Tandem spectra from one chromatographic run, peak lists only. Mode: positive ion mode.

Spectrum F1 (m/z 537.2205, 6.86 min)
|mz|Relative intensity|
|:---|:---|
|196.1128|5|
|251.0811|6|
|268.1621|5|
|295.9438|5|
|319.1474|8|
|381.9437|5|
|387.0377|6|
|393.2215|7|
|395.1874|5|
|413.1498|6|
|415.1732|10|
|431.2354|8|
|441.2165|6|
|457.1874|6|
|464.9770|7|
|477.3418|7|
|479.2631|100|
|480.2650|37|
|481.2218|5|
|496.2270|5|
|509.3122|7|
|528.3795|5|

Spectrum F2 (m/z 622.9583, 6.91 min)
|mz|Relative intensity|
|:---|:---|
|223.1111|10|
|281.1672|11|
|304.8635|10|
|312.9362|12|
|321.1844|16|
|321.2406|12|
|322.9725|100|
|323.9761|9|
|324.9709|27|
|354.0121|11|
|391.9993|9|
|394.9688|10|
|452.2031|12|
|469.1667|10|
|474.9789|10|
|503.2022|10|
|509.1543|9|
|524.8013|11|
|540.0005|15|
|544.2640|10|
|605.1763|10|
|619.3148|9|

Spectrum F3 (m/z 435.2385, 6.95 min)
|mz|Relative intensity|
|:---|:---|
|181.9992|6|
|245.1479|11|
|281.0637|5|
|332.1602|5|
|332.1911|8|
|355.2820|100|
|356.2827|13|
|357.2778|5|
|363.2183|7|
|365.1477|5|
|370.2106|5|
|374.2286|6|
|417.1506|6|
|417.4717|3|
|422.1587|4|
|433.1921|5|

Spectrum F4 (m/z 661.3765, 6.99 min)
|mz|Relative intensity|
|:---|:---|
|175.0960|15|
|221.1335|11|
|239.1884|13|
|262.1409|18|
|329.1411|16|
|331.2037|9|
|338.2101|15|
|353.1788|100|
|354.1725|26|
|355.1588|11|
|377.1744|14|
|405.1083|11|
|418.0908|12|
|418.2597|9|
|423.1126|18|
|525.3323|14|
|526.7738|14|
|535.3433|13|
|563.5231|12|
|583.3463|9|
|597.3696|11|
|659.3914|24|

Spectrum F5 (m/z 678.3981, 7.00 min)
|mz|Relative intensity|
|:---|:---|
|253.1823|4|
|255.2302|12|
|256.8721|6|
|301.1478|6|
|327.1988|4|
|329.2014|4|
|333.1880|4|
|353.1724|100|
|353.3057|4|
|354.1750|21|
|355.1812|4|
|371.1776|7|
|381.1916|4|
|385.1930|4|
|391.1084|5|
|403.1810|5|
|495.2568|4|
|520.2297|5|
|532.3179|5|
|658.3727|4|
|676.4310|5|
|678.4081|4|

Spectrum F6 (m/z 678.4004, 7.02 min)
|mz|Relative intensity|
|:---|:---|
|218.0954|7|
|261.1226|7|
|283.2274|8|
|294.8869|13|
|309.1540|7|
|353.1716|100|
|354.1733|28|
|355.1698|10|
|365.1646|7|
|380.2396|11|
|407.1815|10|
|448.1487|8|
|460.1372|9|
|467.1018|9|
|498.6974|8|
|517.3177|7|
|541.1418|8|
|599.3710|8|
|602.8514|7|
|676.1124|10|
|676.4323|9|
|676.7430|8|

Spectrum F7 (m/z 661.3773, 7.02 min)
|mz|Relative intensity|
|:---|:---|
|202.1042|14|
|217.1068|13|
|256.2287|11|
|268.1172|21|
|303.1494|15|
|349.2653|13|
|353.1697|70|
|354.1717|13|
|355.0786|12|
|376.2592|17|
|380.2423|100|
|381.2409|33|
|382.2618|15|
|383.1943|15|
|386.2615|11|
|391.2274|11|
|431.2334|12|
|484.2762|11|
|529.0287|13|
|569.3123|16|
|658.3699|17|
|659.2982|11|

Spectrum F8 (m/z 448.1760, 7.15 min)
|mz|Relative intensity|
|:---|:---|
|197.0823|6|
|232.0633|5|
|247.1189|8|
|249.0101|6|
|268.1975|4|
|272.0839|6|
|273.1546|8|
|276.9503|4|
|315.0545|4|
|321.1039|5|
|336.8953|5|
|341.1191|4|
|373.0508|4|
|377.1442|5|
|384.0767|7|
|404.1872|100|
|404.4630|4|
|405.1896|18|
|406.1871|8|
|422.1952|6|
|446.2550|4|
|448.1785|11|

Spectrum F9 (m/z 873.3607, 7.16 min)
|mz|Relative intensity|
|:---|:---|
|404.1852|22|
|405.1967|5|
|448.1747|100|
|449.1824|15|
|450.1766|3|
|582.9341|2|

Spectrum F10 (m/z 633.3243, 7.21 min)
|mz|Relative intensity|
|:---|:---|
|206.0541|3|
|221.1115|2|
|247.2071|2|
|277.1057|2|
|280.0876|2|
|303.1893|2|
|314.1825|2|
|334.0727|2|
|337.1130|2|
|339.1607|2|
|354.2271|2|
|375.1952|2|
|379.2076|2|
|404.1904|1|
|425.1374|1|
|448.2718|2|
|463.2610|2|
|488.3617|2|
|496.3007|2|
|513.3654|2|
|514.3754|2|
|633.3248|100|

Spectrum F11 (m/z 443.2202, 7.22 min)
|mz|Relative intensity|
|:---|:---|
|184.0385|9|
|203.1079|10|
|210.0572|19|
|226.1751|16|
|228.0730|34|
|230.0639|11|
|235.0938|11|
|236.1345|13|
|254.1384|14|
|254.1731|8|
|255.1751|13|
|256.0600|8|
|270.0811|10|
|271.1913|11|
|272.0583|100|
|273.0544|15|
|357.1744|8|
|364.3293|9|
|374.1859|11|
|375.1843|11|
|382.2007|48|
|383.2114|10|

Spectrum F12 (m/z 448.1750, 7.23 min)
|mz|Relative intensity|
|:---|:---|
|173.1337|14|
|185.1313|3|
|191.1480|6|
|209.0950|2|
|227.1131|3|
|228.1095|2|
|232.0388|4|
|255.2132|4|
|258.1228|2|
|268.1458|2|
|283.1699|2|
|300.0529|3|
|327.2265|3|
|341.2019|2|
|369.2998|2|
|389.2552|2|
|399.1606|2|
|404.1853|86|
|405.1879|19|
|406.1879|4|
|407.2113|3|
|448.1755|100|

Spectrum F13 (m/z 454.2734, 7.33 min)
|mz|Relative intensity|
|:---|:---|
|161.0614|6|
|207.1220|8|
|225.1411|5|
|239.1426|100|
|240.1487|23|
|255.1102|7|
|268.1324|5|
|271.1907|4|
|304.0336|6|
|307.2137|6|
|327.9712|6|
|330.1574|5|
|339.1621|7|
|356.0636|6|
|358.1881|5|
|359.2114|5|
|376.1845|8|
|394.1859|8|
|397.2005|10|
|416.8243|8|
|417.1409|4|
|439.2312|6|

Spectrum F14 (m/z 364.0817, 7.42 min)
|mz|Relative intensity|
|:---|:---|
|167.0044|7|
|168.9942|11|
|169.0970|10|
|178.0743|11|
|182.0651|9|
|195.0995|8|
|198.0510|11|
|204.0969|10|
|223.1090|12|
|225.0524|8|
|236.1997|10|
|245.1007|7|
|246.1253|6|
|256.9611|8|
|260.0188|40|
|262.0162|7|
|286.0374|100|
|304.2699|8|
|340.3251|12|
|355.2169|8|
|362.1883|9|
|364.0809|53|

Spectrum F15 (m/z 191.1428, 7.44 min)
|mz|Relative intensity|
|:---|:---|
|175.1090|100|
|177.1234|48|

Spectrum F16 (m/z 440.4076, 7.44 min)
|mz|Relative intensity|
|:---|:---|
|181.1129|14|
|191.1445|20|
|193.1308|12|
|240.0270|9|
|254.2084|8|
|283.2630|85|
|284.2624|22|
|300.2926|16|
|301.3010|14|
|307.9688|11|
|309.2028|9|
|322.1855|10|
|331.0514|7|
|340.3193|100|
|341.3266|43|
|342.3235|8|
|360.1329|7|
|363.0414|8|
|384.3657|8|
|388.6909|16|
|414.2538|11|
|440.4130|54|

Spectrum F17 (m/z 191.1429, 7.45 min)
|mz|Relative intensity|
|:---|:---|
|175.1156|31|
|176.1164|5|
|191.1450|100|

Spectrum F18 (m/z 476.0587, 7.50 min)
|mz|Relative intensity|
|:---|:---|
|187.0295|3|
|197.1185|3|
|203.0642|22|
|204.0743|6|
|213.0452|7|
|214.0516|4|
|215.0622|4|
|217.0416|3|
|217.0773|4|
|231.0576|45|
|232.0603|8|
|244.0605|3|
|245.0757|39|
|246.0824|100|
|247.0497|5|
|247.0851|9|
|261.0684|5|
|276.0960|4|
|277.0466|17|
|277.0989|5|
|436.7145|3|
|473.3337|4|

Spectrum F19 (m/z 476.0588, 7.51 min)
|mz|Relative intensity|
|:---|:---|
|203.0648|29|
|204.0670|4|
|205.0466|4|
|213.0461|4|
|214.0366|5|
|230.0509|5|
|231.0582|57|
|232.0619|9|
|233.0586|4|
|245.0759|20|
|246.0820|100|
|247.0842|22|
|248.0762|6|
|261.0669|4|
|262.0228|3|
|262.0785|7|
|263.9743|3|
|276.0961|4|
|277.0483|16|
|277.0999|4|
|295.1361|3|
|309.0736|13|

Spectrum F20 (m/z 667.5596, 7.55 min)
|mz|Relative intensity|
|:---|:---|
|185.0984|20|
|217.1079|19|
|249.9626|19|
|283.2722|91|
|284.2643|25|
|309.2795|27|
|351.2666|19|
|351.2989|100|
|352.2957|47|
|353.2965|31|
|359.2470|18|
|369.3068|87|
|436.8299|19|
|495.3773|18|
|524.4686|18|
|535.2822|21|
|549.3270|18|
|589.4098|24|
|590.4218|28|
|617.1482|18|
|650.4586|18|
|667.5530|52|

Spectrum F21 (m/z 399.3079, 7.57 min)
|mz|Relative intensity|
|:---|:---|
|167.9890|7|
|203.1709|4|
|250.2321|13|
|346.9902|5|
|370.1649|6|
|375.1733|8|
|380.3044|8|
|380.3520|6|
|383.1442|7|
|397.2854|11|
|399.3064|100|

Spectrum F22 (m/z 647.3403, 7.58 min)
|mz|Relative intensity|
|:---|:---|
|181.0240|4|
|283.2604|10|
|284.2585|10|
|293.1886|5|
|296.1207|6|
|297.2740|6|
|309.1831|5|
|310.2831|8|
|357.1174|4|
|361.2398|4|
|376.2462|5|
|436.1423|5|
|451.9582|4|
|507.2865|4|
|516.3264|5|
|530.8503|4|
|531.1092|5|
|569.3102|8|
|571.2148|5|
|592.1703|4|
|629.5710|5|
|647.3431|100|

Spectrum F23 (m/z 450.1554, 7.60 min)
|mz|Relative intensity|
|:---|:---|
|184.0872|17|
|210.1023|13|
|231.1345|12|
|242.1195|14|
|260.0157|21|
|262.0215|24|
|265.1086|13|
|269.1570|12|
|283.1733|39|
|284.0155|12|
|300.0487|17|
|308.0659|11|
|316.0822|100|
|317.0748|32|
|345.2336|11|
|356.1116|35|
|381.1810|16|
|390.2534|12|
|394.0952|48|
|395.1059|17|
|413.2940|14|
|435.2066|15|

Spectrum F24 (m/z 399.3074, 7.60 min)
|mz|Relative intensity|
|:---|:---|
|196.8642|5|
|201.0209|5|
|217.1610|7|
|255.1470|5|
|275.1160|6|
|281.9625|6|
|296.9085|6|
|299.1115|7|
|341.1826|12|
|345.2055|5|
|353.1724|7|
|366.2102|7|
|369.1868|7|
|377.0693|6|
|380.3237|10|
|382.1648|8|
|384.3265|6|
|385.2202|5|
|397.2395|5|
|397.3000|10|
|397.7228|5|
|399.3105|100|

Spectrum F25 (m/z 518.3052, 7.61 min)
|mz|Relative intensity|
|:---|:---|
|188.1484|22|
|189.1455|18|
|228.1007|37|
|310.1757|78|
|311.1838|50|
|315.1636|30|
|322.2135|20|
|331.1647|22|
|341.1731|17|
|373.0546|18|
|373.1960|26|
|383.2664|15|
|385.0242|15|
|391.2030|47|
|407.2316|17|
|412.2640|15|
|414.2378|100|
|415.2436|54|
|416.2401|15|
|428.2092|17|
|449.0701|17|
|496.2772|16|

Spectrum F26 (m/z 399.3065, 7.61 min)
|mz|Relative intensity|
|:---|:---|
|211.0126|11|
|217.0558|10|
|252.1835|7|
|268.0918|10|
|309.1837|21|
|312.1538|13|
|325.2032|12|
|340.9033|13|
|341.1699|16|
|361.1884|10|
|363.2412|11|
|366.1765|7|
|371.8344|11|
|377.1933|28|
|379.3242|13|
|381.1807|13|
|383.1570|8|
|397.2269|26|
|397.4297|5|
|399.3087|100|

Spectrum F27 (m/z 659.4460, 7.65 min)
|mz|Relative intensity|
|:---|:---|
|177.1104|25|
|191.1013|25|
|191.1304|17|
|208.1233|17|
|249.1766|18|
|307.2635|16|
|309.2856|100|
|310.2841|33|
|385.3012|15|
|390.1955|16|
|426.2618|16|
|437.2362|32|
|465.2484|15|
|471.2952|25|
|525.3145|23|
|531.2978|17|
|537.3309|16|
|551.3414|19|
|627.2281|16|
|639.4073|19|
|642.3892|15|
|657.3685|17|

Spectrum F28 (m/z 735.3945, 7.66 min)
|mz|Relative intensity|
|:---|:---|
|228.0691|6|
|272.1795|6|
|283.2570|7|
|309.2716|6|
|314.0802|6|
|317.1703|9|
|349.1906|8|
|377.2318|8|
|395.2285|9|
|399.1243|6|
|430.2210|6|
|435.2126|13|
|441.2261|9|
|453.2207|9|
|471.2284|6|
|482.2794|6|
|567.2955|8|
|613.3241|6|
|635.4611|10|
|665.3796|7|
|731.5045|8|
|735.3912|100|

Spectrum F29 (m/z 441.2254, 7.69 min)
|mz|Relative intensity|
|:---|:---|
|188.0750|10|
|202.1072|10|
|211.1695|9|
|239.0548|8|
|283.2638|11|
|308.0276|7|
|327.2271|11|
|335.1383|11|
|337.1705|8|
|357.2183|6|
|361.2658|5|
|363.1233|6|
|371.1870|9|
|383.2180|9|
|387.2785|8|
|404.2798|5|
|406.2711|6|
|416.1806|27|
|420.2448|8|
|422.1235|8|
|439.4049|7|
|441.2278|100|

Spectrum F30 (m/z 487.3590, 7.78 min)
|mz|Relative intensity|
|:---|:---|
|169.0125|3|
|191.1440|3|
|194.9916|2|
|205.1204|2|
|256.2060|2|
|288.9005|2|
|301.1777|3|
|307.1982|2|
|313.1731|2|
|321.2462|1|
|351.1389|2|
|352.1601|3|
|398.2568|2|
|405.2850|2|
|417.1429|1|
|418.2225|1|
|447.2314|2|
|453.2138|2|
|454.2030|1|
|485.2508|19|
|485.3194|3|
|487.3601|100|

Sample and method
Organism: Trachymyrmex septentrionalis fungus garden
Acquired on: maXis
Method: C18 reversed phase, ESI, maXis Q-TOF
Material: fungus garden
Extract: dichloromethane/methanol
Project: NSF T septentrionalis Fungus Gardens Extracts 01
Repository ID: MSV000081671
